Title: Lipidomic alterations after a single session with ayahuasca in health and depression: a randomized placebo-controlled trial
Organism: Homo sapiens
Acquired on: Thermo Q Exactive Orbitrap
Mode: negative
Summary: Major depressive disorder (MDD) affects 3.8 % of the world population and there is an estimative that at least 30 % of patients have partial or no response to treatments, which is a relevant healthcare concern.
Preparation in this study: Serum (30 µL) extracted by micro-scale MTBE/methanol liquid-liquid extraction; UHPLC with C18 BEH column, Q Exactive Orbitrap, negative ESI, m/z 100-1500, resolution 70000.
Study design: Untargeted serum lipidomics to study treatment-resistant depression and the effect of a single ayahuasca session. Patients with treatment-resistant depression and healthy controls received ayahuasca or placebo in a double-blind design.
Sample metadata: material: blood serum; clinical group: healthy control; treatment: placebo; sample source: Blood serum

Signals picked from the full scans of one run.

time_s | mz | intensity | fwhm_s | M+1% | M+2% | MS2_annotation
678 | 961.5522 | 4.8e5 | 14 | 73 | 91 |
678 | 775.6131 | 6.7e7 | 19 | 59 | 25 |
678 | 901.5858 | 2.4e6 | 14 | 67 | - |
678 | 829.5849 | 2.0e6 | 17 | 63 | - |
678 | 928.5995 | 1.8e6 | 15 | 75 | - |
678 | 865.6068 | 1.3e6 | 15 | 59 | - |
678 | 979.6036 | 5.9e5 | 12 | 82 | - |
679 | 763.5998 | 6.4e5 | 16 | - | - |
679 | 722.5135 | 5.4e5 | 10 | - | - |
680 | 753.5681 | 4.7e6 | 16 | 52 | - |
680 | 619.6397 | 6.5e5 | 7 | 54 | - |
680 | 858.6180 | 5.8e5 | 18 | 54 | - |
680 | 781.5914 | 1.4e6 | 16 | - | - |
681 | 633.6553 | 8.1e5 | 9 | 38 | - |
681 | 198.0481 | 5.8e5 | 66 | - | - |
681 | 831.5874 | 5.0e5 | 13 | - | - |
682 | 803.6444 | 1.7e6 | 19 | - | - |
683 | 197.0487 | 1.2e7 | 136 | - | - | C6H13O5S-
684 | 804.6471 | 1.1e6 | 19 | - | - |
684 | 661.6873 | 5.6e5 | 7 | 44 | - |
685 | 699.6148 | 4.9e5 | 19 | 59 | - |
687 | 675.7021 | 4.7e5 | 8 | 61 | - |
688 | 124.9914 | 8.2e6 | 42 | - | - |
691 | 137.0275 | 9.1e5 | 53 | - | - |
692 | 717.7489 | 4.7e5 | 8 | 60 | - |
693 | 365.2671 | 1.8e6 | 137 | 27 | - |
693 | 659.5502 | 1.1e6 | 98 | - | - |
693 | 779.5895 | 1.1e6 | 4 | - | - |
695 | 389.1820 | 5.5e5 | 97 | - | - |
696 | 124.9914 | 8.6e6 | 13 | - | - |
702 | 275.1502 | 5.3e5 | 110 | - | - |
703 | 301.1656 | 5.1e5 | 93 | - | - |
703 | 229.1079 | 6.1e5 | 111 | - | - |
704 | 393.2678 | 8.7e5 | 102 | 27 | - |
705 | 298.2467 | 5.2e5 | 77 | - | - |
706 | 129.0557 | 1.0e6 | 126 | - | - | C6H9O3-
706 | 417.2123 | 1.1e6 | 116 | - | - |
707 | 285.2072 | 5.6e5 | 110 | - | - |
708 | 421.2994 | 1.0e6 | 93 | - | - |
708 | 297.2435 | 2.3e6 | 100 | - | - |
708 | 459.2602 | 4.8e5 | 83 | - | - |
709 | 381.3374 | 8.6e5 | 93 | - | - |
709 | 331.1399 | 7.1e5 | 118 | - | - |
709 | 271.2280 | 6.8e5 | 95 | - | - |
710 | 269.2123 | 9.2e5 | 101 | - | - |
711 | 213.1497 | 1.8e6 | 106 | - | - |
711 | 113.0609 | 6.1e5 | 76 | - | - |
711 | 227.1653 | 5.7e5 | 78 | - | - |
711 | 337.2360 | 1.3e6 | 120 | - | - |
711 | 143.0713 | 7.8e5 | 123 | - | - |
711 | 329.1606 | 7.6e5 | 107 | - | - |
711 | 185.1183 | 5.8e5 | 87 | - | - |
711 | 343.1762 | 5.1e5 | 56 | - | - |
712 | 339.2903 | 1.1e6 | 83 | 23 | - |
712 | 359.1713 | 7.2e5 | 87 | - | - |
712 | 387.2026 | 5.8e5 | 111 | - | - |
713 | 299.1496 | 7.8e5 | 111 | - | - |
713 | 359.2076 | 4.9e5 | 48 | - | - |
713 | 415.2338 | 6.0e5 | 90 | - | - |
715 | 281.2486 | 1.0e6 | 100 | - | - |
716 | 299.2591 | 3.3e6 | 114 | - | - |
716 | 171.1390 | 2.6e6 | 160 | - | - |
716 | 185.1547 | 9.9e5 | 105 | - | - |
716 | 405.2677 | 6.3e5 | 94 | - | - |
716 | 255.2330 | 1.6e7 | 113 | 17 | - |
716 | 243.1237 | 7.6e5 | 113 | - | - |
716 | 297.2799 | 7.1e5 | 94 | - | - |
716 | 369.3009 | 6.5e5 | 83 | - | - |
716 | 317.1967 | 5.4e5 | 84 | - | - |
716 | 339.3266 | 4.9e5 | 71 | - | - |
716 | 201.0768 | 4.7e5 | 137 | - | - |
717 | 241.2173 | 2.7e6 | 124 | - | - |
717 | 373.1868 | 8.5e5 | 103 | - | - |
717 | 283.1916 | 6.6e5 | 110 | - | - |
717 | 465.4310 | 6.0e5 | 42 | - | - |
717 | 325.3112 | 4.8e5 | 90 | - | - |
718 | 271.1189 | 6.6e5 | 128 | - | - |
718 | 253.2173 | 5.4e5 | 79 | - | - |
718 | 413.2209 | 4.9e5 | 89 | - | - |
719 | 284.2676 | 3.8e6 | 105 | - | - |
719 | 227.2016 | 3.2e6 | 117 | - | - | C14H27O2-
719 | 269.2487 | 1.8e6 | 107 | - | - |
719 | 403.1971 | 5.9e5 | 90 | - | - |
719 | 242.1761 | 5.3e5 | 118 | - | - |
720 | 171.1027 | 1.6e6 | 121 | - | - | C9H15O3-
720 | 683.5946 | 8.6e5 | 87 | - | - |
721 | 341.1960 | 6.3e5 | 91 | - | - |
721 | 283.2643 | 2.0e7 | 116 | - | - |
721 | 199.1703 | 2.0e6 | 119 | - | - | C12H23O2-
721 | 201.1132 | 8.3e5 | 111 | - | - |
721 | 423.3844 | 7.1e5 | 91 | - | - |
721 | 401.2182 | 6.4e5 | 80 | - | - |
721 | 357.1919 | 6.3e5 | 95 | - | - |
721 | 241.1445 | 6.1e5 | 94 | - | - |
721 | 228.2049 | 6.0e5 | 90 | - | - |
722 | 375.2026 | 5.6e5 | 84 | - | - |
722 | 311.2955 | 5.0e5 | 94 | - | - |
723 | 143.1077 | 2.1e6 | 704 | - | - | C8H15O2-
724 | 331.1763 | 5.6e5 | 106 | - | - |
726 | 213.1860 | 1.2e6 | 116 | - | - |
726 | 241.1082 | 9.3e5 | 117 | - | - |
726 | 257.1396 | 7.3e5 | 109 | - | - |
726 | 259.1551 | 6.6e5 | 100 | - | - |
726 | 375.1662 | 4.8e5 | 81 | - | - |
727 | 317.1605 | 8.0e5 | 115 | - | - |
727 | 144.0454 | 6.1e5 | 114 | - | - |
727 | 345.1555 | 5.7e5 | 107 | - | - |
728 | 255.1967 | 1.7e6 | 100 | - | - |
728 | 126.9872 | 5.9e5 | 59 | - | - |
729 | 300.2625 | 7.2e5 | 91 | - | - |
729 | 185.0819 | 6.7e5 | 103 | - | - |
729 | 243.1601 | 5.6e5 | 106 | - | - |
729 | 186.1135 | 5.6e5 | 107 | - | - |
730 | 315.1450 | 7.9e5 | 104 | - | - |
732 | 273.1345 | 1.0e6 | 117 | - | - |
733 | 407.1868 | 1.2e6 | 117 | - | - |
733 | 155.0713 | 7.2e5 | 120 | - | - |
733 | 257.1032 | 5.4e5 | 123 | - | - |
734 | 445.2441 | 5.0e5 | 104 | - | - |
734 | 215.1289 | 4.7e5 | 87 | - | - |
735 | 421.2029 | 7.0e5 | 108 | - | - |
735 | 199.0976 | 7.6e5 | 103 | - | - | C10H15O4-
737 | 265.1480 | 2.3e6 | 113 | - | - |
739 | 293.1758 | 1.7e6 | 113 | - | - |
739 | 333.1556 | 5.2e5 | 99 | - | - |
740 | 225.1135 | 5.6e5 | 91 | - | - |
741 | 431.2286 | 6.4e5 | 78 | - | - |
742 | 124.9914 | 1.1e7 | 38 | 3 | - |
742 | 381.2624 | 5.1e5 | 93 | - | - |
745 | 326.1877 | 2.9e6 | 114 | - | - |
745 | 207.0121 | 2.0e6 | 117 | - | - |
745 | 259.1188 | 6.1e5 | 100 | - | - |
746 | 242.2206 | 5.7e5 | 67 | - | - |
746 | 255.1239 | 5.0e5 | 85 | - | - |
747 | 297.1530 | 5.8e6 | 111 | - | - |
747 | 775.6130 | 1.2e6 | 3 | 73 | - |
748 | 311.1687 | 1.5e7 | 112 | 19 | 7 | C17H27O3S-
748 | 393.1712 | 1.3e6 | 120 | - | - |
749 | 339.1998 | 7.7e6 | 117 | 21 | - |
749 | 327.1803 | 9.0e5 | 101 | - | - |
750 | 325.1842 | 1.5e7 | 116 | - | - | C18H29O3S-
750 | 298.1565 | 1.1e6 | 100 | - | - |
750 | 327.2540 | 6.1e5 | 104 | - | - |
750 | 139.0070 | 1.5e6 | 104 | - | - | C3H7O4S-
750 | 215.0925 | 1.0e6 | 127 | - | - |
750 | 365.1373 | 4.8e5 | 25 | - | - |
753 | 226.1449 | 5.1e5 | 103 | - | - |
753 | 185.0277 | 1.8e6 | 106 | - | - | C8H9O3S-
754 | 379.1550 | 6.2e5 | 117 | - | - |
756 | 112.9856 | 4.9e6 | 166 | - | - | C2F3O2-
756 | 686.5690 | 8.8e5 | 78 | - | - |
757 | 279.0392 | 9.3e5 | 142 | 23 | - |
758 | 124.9914 | 1.2e7 | 42 | - | - |
758 | 217.1081 | 6.3e5 | 118 | - | - |
764 | 239.0962 | 9.9e5 | 89 | - | - |
769 | 248.0800 | 6.5e5 | 37 | - | - |
772 | 204.0000 | 7.5e5 | 35 | - | - |
775 | 497.1673 | 4.8e5 | 73 | - | - |
778 | 211.9466 | 2.1e6 | 15 | - | - |
778 | 210.9499 | 1.9e6 | 16 | 16 | - |
778 | 184.9272 | 6.9e5 | 15 | - | - |
778 | 353.1373 | 4.7e5 | 48 | - | - |
779 | 195.9331 | 9.8e5 | 37 | - | - |
779 | 198.9076 | 5.4e5 | 19 | - | - |
781 | 209.9490 | 1.7e7 | 15 | - | - |
781 | 171.8887 | 4.8e5 | 19 | - | - |
782 | 182.9300 | 1.6e6 | 15 | - | - |
782 | 129.0193 | 7.0e5 | 45 | - | - |
782 | 513.3022 | 1.1e6 | 24 | - | - |
782 | 273.0982 | 7.0e5 | 11 | - | - |
783 | 483.3100 | 1.0e6 | 34 | 35 | - |
784 | 168.9141 | 8.2e5 | 28 | - | - |
784 | 225.9266 | 1.2e6 | 22 | - | - |
784 | 116.9286 | 5.1e5 | 56 | - | - |
785 | 510.3285 | 6.4e5 | 43 | - | - |
785 | 188.0353 | 5.9e5 | 23 | - | - |
786 | 202.9969 | 9.1e5 | 28 | - | - |
786 | 170.9112 | 5.8e5 | 29 | - | - |
787 | 514.3043 | 5.7e5 | 17 | - | - |
787 | 591.2796 | 5.0e5 | 17 | 49 | 47 |
787 | 468.2817 | 6.7e6 | 26 | 28 | 7 |
787 | 115.9207 | 1.5e6 | 84 | - | - |
787 | 355.0105 | 6.0e5 | 22 | - | - |
787 | 485.3062 | 5.4e5 | 24 | - | - |
788 | 441.2630 | 1.1e7 | 23 | 27 | 37 |
788 | 158.9754 | 2.2e6 | 121 | - | - |
788 | 353.0136 | 1.3e6 | 25 | - | - |
788 | 269.0884 | 1.3e6 | 85 | - | - |
788 | 515.2998 | 4.7e5 | 14 | - | - |
789 | 119.9470 | 2.7e6 | 29 | - | - |
789 | 519.2791 | 1.1e6 | 21 | 31 | - |
789 | 245.1029 | 1.0e6 | 24 | - | - | C11H17O6-
792 | 465.3073 | 2.1e7 | 25 | 30 | 6 |
792 | 116.9725 | 3.1e6 | 24 | - | - |
792 | 118.9695 | 1.1e6 | 21 | - | - |
792 | 159.0662 | 1.1e6 | 107 | - | - |
792 | 520.9706 | 7.5e5 | 13 | - | - |
793 | 438.9676 | 1.4e6 | 19 | - | - |
793 | 173.0455 | 1.1e6 | 80 | - | - |
793 | 358.9618 | 7.9e5 | 19 | - | - |
793 | 405.2862 | 6.3e5 | 22 | 35 | - |
794 | 538.3489 | 1.6e6 | 13 | 37 | - |
794 | 775.6130 | 1.5e6 | 5 | - | - |
794 | 143.0349 | 6.2e5 | 18 | - | - |
794 | 444.9849 | 4.8e5 | 14 | - | - |
795 | 157.0505 | 1.8e6 | 17 | - | - |
795 | 301.9806 | 1.3e6 | 28 | - | - |
795 | 469.0292 | 7.4e5 | 13 | - | - |
795 | 137.0274 | 6.9e5 | 9 | - | - |
795 | 227.0530 | 6.7e5 | 15 | - | - |
795 | 280.9793 | 6.3e5 | 16 | - | - |
795 | 440.9649 | 5.2e5 | 15 | - | - |
796 | 141.0169 | 7.5e7 | 42 | 4 | 1 |
796 | 223.0200 | 4.2e6 | 23 | 8 | - |
796 | 387.0262 | 2.3e6 | 14 | 16 | - |
796 | 356.9648 | 2.1e6 | 20 | - | - |
796 | 540.3214 | 8.2e5 | 36 | - | - |
796 | 276.9587 | 6.8e5 | 26 | - | - |
797 | 305.0232 | 4.2e6 | 16 | - | - |
797 | 145.0506 | 3.5e6 | 20 | 9 | - |
797 | 274.9619 | 1.8e6 | 28 | - | - |
797 | 362.9818 | 8.8e5 | 14 | - | - |
797 | 219.9775 | 3.7e6 | 57 | - | - |
797 | 383.9837 | 1.1e6 | 19 | - | - |
797 | 574.9665 | 5.9e5 | 14 | - | - |
797 | 373.0105 | 5.8e5 | 9 | - | - |
798 | 194.9556 | 2.6e6 | 32 | - | - |
798 | 143.9914 | 2.5e6 | 24 | - | - |
798 | 545.0153 | 1.8e6 | 17 | 24 | - |
798 | 382.0126 | 1.4e6 | 21 | 26 | - |
798 | 465.9867 | 5.9e5 | 18 | - | - |
798 | 452.2943 | 4.9e5 | 14 | - | - |
799 | 463.0124 | 4.6e6 | 21 | 14 | - |
799 | 400.9983 | 9.8e5 | 16 | - | - |
799 | 627.0185 | 7.6e5 | 14 | - | - |
799 | 141.0112 | 5.3e5 | 22 | - | - |
799 | 121.9441 | 1.0e6 | 32 | - | - |
799 | 434.9322 | 6.1e5 | 13 | - | - |
799 | 230.0281 | 5.7e5 | 12 | - | - |
799 | 232.9245 | 5.7e5 | 16 | - | - |
799 | 254.9610 | 4.9e5 | 15 | - | - |
799 | 238.9895 | 4.8e5 | 19 | - | - |
800 | 192.9585 | 7.3e6 | 36 | - | - |
800 | 451.2917 | 1.6e6 | 16 | - | - |
800 | 291.0076 | 6.2e5 | 15 | - | - |
800 | 596.9575 | 5.8e5 | 12 | - | - |
800 | 178.9782 | 4.9e5 | 49 | - | - |
801 | 530.9994 | 6.2e5 | 12 | - | - |
801 | 301.0106 | 5.7e5 | 20 | - | - |
802 | 127.0013 | 3.1e6 | 17 | - | - |
802 | 176.9810 | 1.1e6 | 52 | - | - |
802 | 254.9487 | 1.0e6 | 17 | - | - |
802 | 213.0256 | 6.8e5 | 14 | - | - |
802 | 366.9934 | 2.4e6 | 14 | 14 | - |
802 | 448.9967 | 1.4e6 | 12 | - | - |
802 | 459.9700 | 7.0e5 | 17 | - | - |
803 | 775.6135 | 1.9e6 | 7 | 73 | - |
803 | 778.5869 | 1.3e6 | 6 | 49 | - |
803 | 352.9291 | 1.3e6 | 17 | - | - |
803 | 686.5689 | 1.1e6 | 7 | - | - |
804 | 236.9922 | 3.0e6 | 17 | - | - |
804 | 269.0131 | 6.5e5 | 12 | - | - |
804 | 396.9828 | 6.4e5 | 15 | - | - |
804 | 509.0050 | 4.7e5 | 12 | - | - |
804 | 381.0092 | 1.1e7 | 24 | - | - |
804 | 284.9905 | 3.2e6 | 14 | - | - |
804 | 350.9476 | 1.6e6 | 17 | - | - |
804 | 432.9507 | 1.3e6 | 17 | 14 | 33 |
804 | 377.9665 | 1.0e6 | 14 | - | - |
804 | 285.0261 | 9.6e5 | 22 | - | - |
804 | 606.9861 | 8.1e5 | 12 | - | - |
804 | 216.9166 | 5.1e5 | 10 | - | - |
804 | 428.9150 | 4.8e5 | 11 | - | - |
805 | 524.9825 | 1.5e6 | 12 | - | - |
805 | 270.9260 | 6.3e5 | 14 | - | - |
805 | 477.9861 | 5.8e5 | 14 | - | - |
805 | 174.9924 | 5.5e5 | 21 | - | - |
805 | 672.9349 | 5.0e5 | 13 | - | - |
805 | 203.9826 | 4.7e5 | 22 | - | - |
806 | 202.9874 | 1.1e7 | 22 | 5 | - |
806 | 283.0286 | 5.9e6 | 25 | - | - |
806 | 442.9798 | 1.8e6 | 13 | 16 | - |
806 | 187.0098 | 1.8e6 | 17 | 12 | 18 |
806 | 568.9482 | 1.5e6 | 9 | - | - |
806 | 344.9990 | 1.3e6 | 10 | 24 | - |
806 | 394.9816 | 9.6e5 | 9 | - | - |
806 | 600.9690 | 7.0e5 | 11 | - | - |
806 | 754.9370 | 5.5e5 | 11 | - | - |
806 | 558.9872 | 5.4e5 | 12 | - | - |
806 | 682.9719 | 5.1e5 | 10 | - | - |
806 | 237.9926 | 4.9e5 | 12 | - | - |
806 | 650.9511 | 4.9e5 | 9 | - | - |
807 | 456.9954 | 1.5e7 | 15 | 16 | - |
807 | 538.9984 | 6.6e6 | 17 | 16 | - |
807 | 360.9766 | 2.8e6 | 12 | 11 | - |
807 | 621.0015 | 2.6e6 | 17 | 18 | - |
807 | 217.0389 | 1.9e6 | 28 | - | - |
807 | 365.0314 | 1.5e6 | 20 | 25 | 19 |
807 | 217.0117 | 1.2e6 | 23 | - | - |
807 | 302.9989 | 7.8e5 | 30 | - | - |
807 | 352.9447 | 5.3e5 | 15 | - | - |
807 | 605.0239 | 5.2e5 | 13 | - | - |
807 | 476.9845 | 1.8e6 | 13 | - | - |
807 | 523.0209 | 1.5e6 | 13 | 28 | 20 |
807 | 478.9846 | 7.3e5 | 14 | - | - |
807 | 460.9883 | 7.3e5 | 15 | - | - |
807 | 217.0894 | 6.4e5 | 6 | - | - |
807 | 447.0348 | 6.3e5 | 19 | - | - |
807 | 334.9703 | 6.0e5 | 17 | - | - |
807 | 514.9540 | 5.9e5 | 18 | - | - |
808 | 299.0061 | 3.2e7 | 27 | 9 | 1 |
808 | 359.0147 | 1.4e7 | 16 | 21 | 13 |
808 | 614.9844 | 5.8e6 | 13 | 15 | - |
808 | 599.0072 | 1.8e6 | 11 | - | - |
808 | 217.0139 | 1.6e6 | 25 | - | - |
808 | 284.0300 | 1.3e6 | 16 | - | - |
808 | 501.0264 | 9.1e5 | 7 | - | - |
808 | 574.9510 | 8.6e5 | 7 | 41 | - |
808 | 379.0035 | 6.8e5 | 10 | - | - |
809 | 201.0255 | 4.2e7 | 25 | 10 | 13 |
809 | 696.9877 | 2.5e6 | 15 | 26 | - |
809 | 378.9849 | 1.7e6 | 15 | - | - |
809 | 756.9959 | 6.1e5 | 6 | - | - |
809 | 830.9211 | 4.8e5 | 8 | - | - |
810 | 374.9921 | 3.9e7 | 18 | 11 | 2 |
810 | 690.9707 | 1.2e6 | 13 | 20 | - |
810 | 681.0100 | 9.1e5 | 11 | 36 | 19 |
810 | 778.9912 | 7.2e5 | 12 | - | - |
810 | 674.9930 | 6.7e5 | 9 | - | - |
810 | 472.9689 | 5.5e5 | 10 | - | - |
810 | 656.9556 | 5.2e5 | 9 | - | - |
810 | 518.9654 | 4.8e5 | 8 | - | - |
810 | 554.9716 | 4.8e5 | 14 | - | - |
810 | 217.0029 | 2.4e8 | 28 | 7 | 1 |
810 | 532.9814 | 6.4e6 | 14 | 18 | 5 |
810 | 441.0177 | 4.0e6 | 15 | 28 | 13 |
810 | 517.0036 | 3.6e6 | 15 | 23 | 16 |
810 | 772.9740 | 1.5e6 | 12 | 19 | - |
810 | 703.0046 | 8.7e5 | 18 | - | - |
811 | 343.0370 | 1.1e6 | 15 | - | - |
811 | 600.0091 | 6.8e5 | 11 | - | - |
812 | 220.9958 | 5.1e6 | 27 | - | - |
812 | 536.9741 | 5.2e5 | 15 | - | - |
812 | 216.9942 | 1.4e6 | 24 | - | - |
813 | 216.9888 | 6.1e5 | 26 | - | - |
814 | 659.5502 | 9.4e5 | 3 | - | - |
814 | 224.9928 | 5.3e5 | 22 | - | - |
815 | 217.0862 | 5.3e5 | 19 | - | - |
820 | 132.8678 | 1.0e6 | 15 | - | - |
820 | 134.8650 | 5.4e5 | 12 | - | - |
824 | 123.9020 | 6.2e5 | 16 | - | - |
826 | 254.9492 | 8.5e5 | 7 | - | - |
826 | 194.9280 | 9.8e5 | 6 | - | - |
826 | 276.9312 | 8.6e5 | 6 | - | - |
826 | 200.9451 | 5.0e5 | 6 | - | - |
829 | 146.9659 | 1.6e7 | 13 | - | - |
